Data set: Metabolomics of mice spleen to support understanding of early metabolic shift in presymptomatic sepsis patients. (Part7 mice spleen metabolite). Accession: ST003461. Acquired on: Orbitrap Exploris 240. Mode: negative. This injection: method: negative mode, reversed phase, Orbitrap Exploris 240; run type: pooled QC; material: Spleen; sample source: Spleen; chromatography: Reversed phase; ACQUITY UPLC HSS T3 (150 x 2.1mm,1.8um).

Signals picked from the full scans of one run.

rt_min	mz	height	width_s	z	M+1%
2.34	132.868	3.8e5	7	-	-
2.34	352.022	3.6e5	3	-	-
2.34	248.976	3.2e5	3	-	-
2.34	510.005	3.2e5	3	1	20
2.34	160.842	3.1e5	6	-	-
2.34	162.839	3.0e5	6	-	-
2.34	283.946	3.0e5	3	-	-
2.34	233.953	2.9e5	3	-	-
2.34	301.982	2.6e5	3	-	-
2.34	273.917	2.6e5	3	-	-
2.34	463.999	2.1e5	3	-	-
2.34	223.924	1.6e5	3	-	-
2.34	338.972	1.6e5	3	-	-
2.34	157.872	1.6e5	7	-	-
2.34	284.934	1.5e5	3	-	-
2.34	394.016	1.5e5	2	-	-
2.34	614.838	1.4e5	5	1	36
2.34	237.055	1.3e5	4	-	-
2.34	405.899	1.3e5	3	1	15
2.34	336.992	1.3e5	3	-	-
2.34	238.948	1.3e5	3	-	-
2.34	387.980	1.2e5	3	-	-
2.34	188.941	1.2e5	5	-	-
2.34	285.942	1.1e5	3	-	-
2.34	717.884	1.1e5	3	-	-
2.34	290.987	1.0e5	3	-	-
2.34	290.971	1.0e5	3	-	-
2.34	326.964	1.0e5	3	-	-
2.34	413.064	9.6e4	3	-	-
2.34	229.937	8.6e4	5	-	-
2.34	350.925	8.4e4	4	-	-
2.34	164.836	8.2e4	6	-	-
2.34	349.867	8.2e4	7	-	-
2.34	305.944	7.7e4	3	-	-
2.34	294.962	7.4e4	3	-	-
2.34	499.976	7.1e4	3	-	-
2.34	264.013	7.0e4	3	-	-
2.34	410.902	6.5e4	4	-	-
2.34	449.910	6.4e4	3	-	-
2.34	413.002	6.3e4	3	-	-
2.34	185.947	6.0e4	6	-	-
2.34	158.908	6.0e4	11	-	-
2.34	237.940	5.8e4	3	-	-
2.35	272.909	2.8e5	4	-	-
2.35	155.874	2.3e5	7	-	-
2.35	360.954	2.2e5	5	1	17
2.35	274.906	1.8e5	5	-	-
2.35	310.882	1.1e5	4	-	-
2.35	406.959	9.3e4	5	-	-
2.35	439.904	6.4e4	4	-	-
2.35	408.989	6.2e4	3	-	-
2.35	351.932	6.1e4	3	-	-
2.36	276.139	6.8e4	4	-	-
2.36	309.956	5.8e4	4	-	-
2.38	123.902	1.4e5	15	-	-
2.41	235.076	1.3e5	4	-	-
2.41	102.934	6.9e4	24	-	-
2.41	295.903	5.5e4	4	-	-
2.42	137.899	5.0e5	28	-	-
2.42	100.934	2.7e5	5	-	-
2.42	293.885	9.7e4	6	-	-
2.42	265.890	7.7e4	7	-	-
2.43	656.715	6.0e4	7	-	-
2.47	128.878	9.1e4	8	-	-
2.48	160.842	2.8e5	6	1	4
2.48	136.910	1.3e5	17	-	-
2.48	126.881	1.3e5	7	-	-
2.48	403.105	1.1e5	4	1	14
2.48	187.861	8.0e4	6	-	-
2.48	339.838	7.3e4	6	1	23
2.49	359.996	1.1e5	4	1	13
2.49	164.836	1.1e5	6	-	-
2.49	358.107	7.3e4	5	-	-
2.49	358.988	7.3e4	4	-	-
2.49	183.848	6.6e4	6	-	-
2.49	393.076	6.5e4	4	-	-
2.51	229.874	2.1e5	89	-	-
2.51	134.988	9.7e4	121	-	-
2.51	256.955	8.4e4	17	-	-
2.52	219.845	2.1e5	87	-	-
2.53	221.842	1.3e5	87	-	-
2.57	100.934	4.8e5	3	-	-
2.57	116.929	2.8e5	29	-	-
2.57	161.850	2.3e5	34	-	-
2.57	209.834	2.0e5	33	-	-
2.57	144.923	1.6e5	4	-	-
2.57	238.875	1.4e5	34	-	-
2.57	119.908	9.9e4	4	-	-
2.57	102.934	7.0e4	12	-	-
2.59	102.949	2.6e5	10	-	-
2.59	141.912	5.7e4	35	-	-
2.61	313.953	6.6e4	4	-	-
2.62	257.819	9.5e4	35	-	-
2.63	272.958	3.8e5	4	1	7
2.63	292.871	1.2e5	4	1	9
2.63	345.966	1.1e5	4	-	-
2.63	255.822	1.0e5	34	-	-
2.63	309.989	9.3e4	3	-	-
2.63	217.931	8.2e4	4	-	-
2.63	256.894	8.1e4	4	-	-
2.63	262.015	8.0e4	4	-	-
2.63	290.010	6.4e4	4	-	-
2.63	250.905	5.5e4	4	-	-
2.64	288.877	4.3e5	4	1	8
2.64	298.906	2.3e5	4	1	7
2.64	228.968	2.0e5	4	-	-
2.64	218.939	1.9e5	4	-	-
2.64	227.960	9.6e4	4	-	-
2.64	210.958	7.6e4	4	-	-
2.64	256.963	7.4e4	3	-	-
2.64	208.910	7.2e4	4	-	-
2.64	234.934	7.0e4	5	-	-
2.64	244.963	7.0e4	4	-	-
2.64	220.936	6.8e4	4	-	-
2.64	199.805	6.0e4	35	-	-
2.64	275.907	5.8e4	4	-	-
2.66	243.062	5.8e4	5	-	-
2.67	368.158	6.3e4	5	-	-
2.68	304.145	1.7e5	4	1	12
2.68	228.846	7.7e4	34	-	-
2.68	289.068	6.8e4	5	-	-
2.68	271.057	6.5e4	5	-	-
2.69	197.808	1.4e5	35	-	-
2.69	195.811	9.8e4	35	-	-
2.73	403.105	1.4e5	4	1	16
2.73	358.107	1.2e5	5	1	17
2.73	164.836	7.4e4	7	-	-
2.73	393.076	7.1e4	4	-	-
2.73	102.934	6.8e4	11	-	-
2.74	134.865	3.1e5	6	-	-
2.74	239.903	1.5e5	121	-	-
2.74	170.871	1.2e5	9	-	-
2.74	136.863	1.2e5	6	-	-
2.74	231.871	8.2e4	88	-	-
2.74	187.861	7.7e4	6	-	-
2.74	172.868	7.4e4	13	-	-
2.74	128.878	7.1e4	7	-	-
2.75	257.914	7.4e4	51	-	-
2.75	220.909	7.4e4	71	-	-
2.76	180.900	1.4e5	121	-	-
2.79	367.071	6.9e4	4	1	20
2.79	412.069	6.6e4	4	-	-
2.81	129.936	4.6e5	11	-	-
2.81	144.923	2.0e5	3	-	-
2.81	173.926	1.8e5	11	-	-
2.81	119.908	1.4e5	3	-	-
2.81	85.947	1.3e5	4	-	-
2.81	101.934	7.9e4	3	-	-
2.81	134.895	7.0e4	3	-	-
2.86	123.902	1.7e5	39	-	-
2.86	133.907	1.1e5	51	-	-
2.86	148.879	9.2e4	50	-	-
2.86	145.881	6.4e4	34	-	-
2.86	155.910	5.5e4	53	-	-
2.87	189.871	1.3e5	34	-	-
2.87	293.885	1.1e5	34	-	-
2.87	143.884	1.0e5	33	-	-
2.87	123.878	9.8e4	34	-	-
2.87	165.844	7.8e4	33	-	-
2.87	242.887	6.8e4	34	-	-
2.92	322.045	1.3e5	6	1	11
2.94	116.929	2.8e5	32	-	-
2.95	102.949	3.3e5	18	-	-
2.95	179.936	1.7e5	120	-	-
2.95	308.162	1.7e5	5	1	14
2.95	465.787	1.3e5	71	1	29
2.95	102.934	7.4e4	11	-	-
2.95	226.900	7.0e4	52	-	-
2.96	496.790	6.3e4	69	-	-
2.97	68.996	3.5e5	5	-	-
2.99	263.071	1.5e5	5	1	10
2.99	352.853	7.0e4	37	-	-
3.00	275.919	9.6e4	43	-	-
3.01	260.125	5.0e5	5	1	10
3.01	303.913	9.2e4	50	-	-
3.05	317.126	6.9e4	5	-	-
3.05	334.003	6.7e4	5	-	-
3.05	345.039	5.8e4	5	-	-
3.06	344.031	1.0e5	5	-	-
3.08	311.974	5.2e5	5	1	8
3.08	68.996	4.8e5	13	-	-
3.08	275.997	1.5e5	4	-	-
3.08	464.113	8.2e4	4	-	-
3.08	474.142	8.1e4	4	-	-
3.10	132.868	3.5e5	5	-	-
3.10	102.949	3.0e5	18	-	-
3.10	134.865	2.8e5	5	-	-
3.10	286.026	1.7e5	5	-	-
3.10	136.863	1.0e5	7	-	-
3.10	287.034	9.7e4	4	-	-
3.10	128.878	8.2e4	4	-	-
3.10	289.034	6.3e4	5	-	-
3.18	102.934	7.0e4	13	-	-
3.18	317.937	6.1e4	5	-	-
3.21	129.867	1.5e5	14	-	-
3.21	265.890	9.5e4	15	-	-
3.21	252.916	8.4e4	49	-	-
3.22	100.934	2.9e5	5	-	-
3.22	129.936	2.7e5	9	-	-
3.22	163.847	2.3e5	14	-	-
